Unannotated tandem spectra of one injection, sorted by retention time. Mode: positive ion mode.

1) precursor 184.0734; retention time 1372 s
56.0498 (8); 58.0654 (5); 60.0811 (24); 71.0730 (42); 86.0964 (100); 98.9842 (71);
104.1069 (6); 124.9999 (56); 184.0734 (40)

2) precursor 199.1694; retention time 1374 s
53.0026 (12); 55.0546 (22); 69.0700 (100); 111.1169 (32)

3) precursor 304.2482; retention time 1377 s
53.0026 (10); 55.0546 (20); 69.0700 (100); 111.1169 (75)

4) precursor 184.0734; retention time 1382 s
56.0498 (10); 58.0654 (6); 60.0811 (23); 71.0730 (39); 86.0964 (100); 98.9842 (75);
104.1070 (5); 121.0653 (10); 124.9999 (55); 184.0734 (45)

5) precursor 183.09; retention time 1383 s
73.0448 (8); 80.0495 (10); 100.0557 (8); 120.0619 (100); 166.0675 (22)

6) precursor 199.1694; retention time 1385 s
53.0026 (11); 55.0546 (21); 69.0700 (100); 111.1169 (33)

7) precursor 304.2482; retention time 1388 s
53.0026 (8); 55.0546 (15); 69.0700 (100); 111.1169 (71)

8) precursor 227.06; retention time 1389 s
56.9651 (5); 62.9819 (11); 64.9776 (100); 84.9596 (6); 90.9767 (22); 227.0581 (10)

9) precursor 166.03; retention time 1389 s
70.0652 (4); 73.0448 (9); 80.0495 (12); 100.0557 (8); 120.0620 (100)

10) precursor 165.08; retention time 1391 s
73.0449 (10); 80.0495 (15); 100.0558 (9); 104.1071 (4); 120.0621 (100); 165.0836 (12)

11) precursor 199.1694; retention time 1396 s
53.0026 (12); 55.0546 (19); 69.0700 (100); 111.1169 (33)

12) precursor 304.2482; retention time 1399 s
53.0026 (10); 55.0546 (17); 69.0700 (100); 91.0543 (5); 111.1169 (67)

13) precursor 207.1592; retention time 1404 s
53.0025 (5); 55.0546 (28); 57.0702 (54); 83.0854 (7); 89.0597 (100); 101.0962 (12);
107.0703 (7); 120.0619 (14); 133.0859 (6); 166.0675 (5)

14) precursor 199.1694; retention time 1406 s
53.0026 (12); 55.0546 (20); 69.0700 (100); 111.1168 (31)

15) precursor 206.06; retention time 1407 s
56.0498 (5); 71.0730 (36); 86.0964 (76); 146.9818 (100)

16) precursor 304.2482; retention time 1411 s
53.0026 (9); 55.0546 (16); 69.0700 (100); 111.1169 (68)

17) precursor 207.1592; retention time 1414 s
53.0025 (8); 55.0546 (26); 57.0702 (57); 59.0493 (5); 83.0855 (5); 89.0597 (100);
101.0961 (15); 107.0701 (7); 133.0857 (6)

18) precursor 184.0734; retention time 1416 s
56.0498 (8); 58.0654 (6); 60.0810 (20); 71.0730 (37); 86.0963 (100); 98.9841 (76);
104.1069 (6); 124.9998 (53); 184.0733 (45)

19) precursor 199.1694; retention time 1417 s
53.0026 (11); 55.0546 (18); 69.0700 (100); 111.1169 (33)

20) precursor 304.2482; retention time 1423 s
53.0026 (10); 55.0546 (20); 69.0700 (100); 111.1169 (82)

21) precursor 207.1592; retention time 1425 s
53.0025 (6); 55.0546 (31); 57.0702 (63); 73.0648 (5); 83.0854 (9); 89.0597 (100);
101.0960 (11); 107.0703 (8); 133.0858 (7)

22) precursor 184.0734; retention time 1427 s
56.0498 (11); 58.0654 (6); 60.0810 (23); 71.0730 (44); 86.0964 (100); 98.9842 (73);
104.1070 (6); 124.9999 (59); 184.0734 (45)

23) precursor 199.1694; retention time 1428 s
53.0026 (11); 55.0546 (19); 69.0700 (100); 111.1169 (31)

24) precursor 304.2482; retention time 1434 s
53.0026 (13); 55.0546 (20); 69.0700 (100); 111.1169 (64)

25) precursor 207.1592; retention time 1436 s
53.0025 (5); 55.0546 (24); 57.0702 (65); 83.0855 (6); 89.0597 (100); 101.0961 (11);
107.0702 (6); 133.0858 (7)

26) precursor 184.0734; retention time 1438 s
56.0498 (9); 58.0654 (5); 60.0811 (20); 71.0730 (44); 86.0964 (100); 98.9842 (68);
104.1070 (6); 124.9999 (53); 184.0734 (45)

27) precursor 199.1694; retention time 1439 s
53.0026 (12); 55.0546 (19); 69.0700 (100); 111.1168 (32)

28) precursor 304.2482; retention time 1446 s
53.0026 (10); 55.0546 (19); 69.0700 (100); 83.0855 (4); 111.1169 (67)

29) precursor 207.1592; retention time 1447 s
53.0025 (7); 55.0546 (22); 57.0702 (49); 59.0494 (4); 83.0855 (6); 89.0597 (100);
101.0962 (10); 107.0704 (8); 133.0860 (7)

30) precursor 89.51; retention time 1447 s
51.8440 (5); 53.7924 (5); 56.2705 (5); 58.7933 (6); 63.5062 (5); 65.2832 (6);
67.1353 (5); 68.5599 (5); 72.0445 (100); 72.0809 (63); 73.3423 (6)

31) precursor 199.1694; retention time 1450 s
53.0026 (13); 55.0546 (19); 69.0700 (100); 111.1169 (32)

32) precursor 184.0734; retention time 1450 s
56.0498 (9); 58.0654 (6); 60.0811 (22); 71.0730 (42); 86.0964 (100); 98.9842 (75);
104.1070 (5); 124.9999 (55); 184.0734 (44)

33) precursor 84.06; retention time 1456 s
53.0026 (54); 55.0546 (4); 56.0498 (100); 67.0544 (4)

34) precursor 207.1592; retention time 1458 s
53.0026 (8); 55.0546 (30); 57.0702 (65); 83.0855 (8); 89.0597 (100); 101.0961 (13);
107.0704 (9); 133.0860 (7)

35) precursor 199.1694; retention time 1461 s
53.0026 (10); 55.0546 (20); 69.0700 (100); 111.1169 (33)

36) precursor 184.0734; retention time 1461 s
56.0498 (9); 58.0655 (6); 60.0811 (22); 71.0730 (44); 86.0965 (100); 98.9842 (72);
104.1070 (6); 124.9999 (53); 184.0735 (47)

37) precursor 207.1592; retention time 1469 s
53.0025 (6); 55.0546 (25); 57.0702 (52); 83.0855 (6); 89.0598 (100); 101.0961 (13);
107.0703 (8); 133.0860 (6)

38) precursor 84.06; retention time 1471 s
53.0026 (66); 56.0498 (100); 67.0544 (4)

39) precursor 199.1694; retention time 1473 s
53.0026 (10); 55.0546 (19); 69.0700 (100); 111.1169 (31)

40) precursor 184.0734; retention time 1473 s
56.0499 (10); 58.0655 (6); 60.0811 (24); 71.0731 (41); 86.0965 (100); 98.9842 (72);
104.1070 (6); 124.9999 (52); 184.0735 (41)

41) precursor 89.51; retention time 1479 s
59.0481 (5); 72.0445 (100); 72.0808 (52); 72.9142 (6)

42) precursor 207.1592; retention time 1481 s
53.0025 (5); 55.0546 (32); 57.0702 (67); 83.0854 (6); 89.0597 (100); 101.0961 (14);
107.0704 (9); 133.0858 (8); 151.0965 (5)

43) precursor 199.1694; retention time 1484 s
53.0026 (12); 55.0546 (18); 69.0700 (100); 83.0855 (5); 111.1169 (36)

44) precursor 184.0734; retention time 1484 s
56.0498 (10); 58.0654 (7); 60.0811 (24); 71.0730 (41); 86.0964 (100); 98.9842 (73);
104.1070 (7); 124.9999 (56); 184.0735 (46)

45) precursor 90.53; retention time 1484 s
56.9651 (45); 65.0388 (100); 72.0808 (5)

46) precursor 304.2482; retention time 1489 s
53.0027 (8); 55.0546 (18); 69.0700 (100); 111.1170 (70)

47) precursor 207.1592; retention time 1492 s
53.0026 (8); 55.0546 (29); 57.0702 (53); 83.0855 (7); 89.0597 (100); 101.0962 (12);
107.0704 (5); 130.0864 (5); 133.0861 (5)

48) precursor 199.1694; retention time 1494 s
53.0026 (12); 55.0546 (19); 69.0700 (100); 111.1169 (29)

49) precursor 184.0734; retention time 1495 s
56.0498 (8); 58.0654 (6); 60.0810 (21); 71.0730 (40); 86.0964 (100); 98.9842 (68);
104.1070 (6); 124.9999 (50); 184.0734 (39)

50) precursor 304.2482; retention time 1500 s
53.0026 (8); 55.0546 (17); 69.0700 (100); 111.1169 (73)

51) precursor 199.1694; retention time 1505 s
53.0026 (12); 55.0546 (20); 69.0700 (100); 111.1169 (32)

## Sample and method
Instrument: Q Exactive
Run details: material: metabolite standard mixture 2 (amino acids, organic acids, sugars, lactones, carnitine, choline); run type: standard; method: MS/MS fragmentation, positive mode
Dataset: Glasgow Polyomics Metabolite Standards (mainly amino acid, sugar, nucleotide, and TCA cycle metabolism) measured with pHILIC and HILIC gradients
